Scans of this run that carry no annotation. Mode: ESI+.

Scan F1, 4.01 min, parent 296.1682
Ion m/z: 91.054,119.049,121.065,136.076
Rel. Int.: 0.17,0.15,0.03,1.00

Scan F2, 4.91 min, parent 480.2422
Ion m/z: 86.096,225.086,296.122,409.207,480.243
Rel. Int.: 0.03,0.09,0.49,0.27,1.00

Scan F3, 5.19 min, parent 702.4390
Ion m/z: 72.081,130.066,159.092,171.149,199.144,217.155,256.130,316.224,318.182,387.224,702.439
Rel. Int.: 0.17,0.04,0.18,0.79,0.61,0.29,0.11,1.00,0.42,0.17,0.09

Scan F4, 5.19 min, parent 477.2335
Ion m/z: 86.096,185.092,256.131,296.123,363.200,409.207,477.237
Rel. Int.: 0.10,0.11,0.16,0.65,0.17,1.00,0.07

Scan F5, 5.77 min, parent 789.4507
Ion m/z: 86.096,132.081,144.081,159.092,199.108,203.140,242.150,270.145,273.160,301.155,318.181,383.229,472.277,789.450
Rel. Int.: 0.10,0.08,0.14,0.48,0.19,0.14,0.25,0.60,0.04,1.00,0.75,0.33,0.52,0.16

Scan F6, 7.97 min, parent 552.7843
Ion m/z: 84.045,115.086,130.065,159.091,170.060,185.054,210.160,217.134,227.067,256.145,261.119,284.139,375.240,544.271,552.785
Rel. Int.: 0.16,0.21,0.31,0.46,0.10,0.06,0.06,0.05,0.05,0.20,0.12,0.19,0.10,0.13,1.00

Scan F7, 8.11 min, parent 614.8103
Ion m/z: 84.044,120.081,136.076,182.081,199.145,217.134,256.146,284.141,292.131,375.240,606.297,614.812
Rel. Int.: 0.07,0.27,0.15,0.18,0.04,0.06,0.12,0.13,0.08,0.06,0.08,1.00

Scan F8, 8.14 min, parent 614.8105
Ion m/z: 84.044,120.081,136.075,159.092,182.081,210.161,217.133,245.130,256.144,284.140,293.114,375.238,431.209,606.298,614.810
Rel. Int.: 0.07,0.32,0.16,0.12,0.19,0.05,0.05,0.06,0.15,0.18,0.09,0.08,0.04,0.07,1.00

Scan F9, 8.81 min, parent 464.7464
Ion m/z: 74.060,110.071,179.092,270.243,280.228,298.238,329.134,357.129,464.747
Rel. Int.: 0.22,0.15,0.05,0.06,0.06,0.06,0.07,0.05,1.00

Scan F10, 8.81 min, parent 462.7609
Ion m/z: 74.060,110.071,298.239,337.249
Rel. Int.: 1.00,0.76,0.49,0.18

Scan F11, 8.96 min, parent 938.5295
Ion m/z: 110.071,197.104,266.125,272.124,426.209,938.528
Rel. Int.: 0.30,0.05,0.09,0.07,0.11,1.00

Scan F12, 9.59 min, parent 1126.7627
Ion m/z: 376.260,377.263,394.271,751.511
Rel. Int.: 1.00,0.23,0.03,0.17

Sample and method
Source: Burkholderia cenocepacia
Acquired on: impact II
Preparation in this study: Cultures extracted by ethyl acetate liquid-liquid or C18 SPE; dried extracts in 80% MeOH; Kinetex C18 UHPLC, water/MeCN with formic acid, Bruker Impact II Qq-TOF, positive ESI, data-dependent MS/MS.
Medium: SCFM2
Strain: K56-2
Dose: 30 uM
Extract: C18 solid-phase extraction
Time: 24 h
Data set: Burkholderia trimethoprim SCFM2vsLB
Keywords: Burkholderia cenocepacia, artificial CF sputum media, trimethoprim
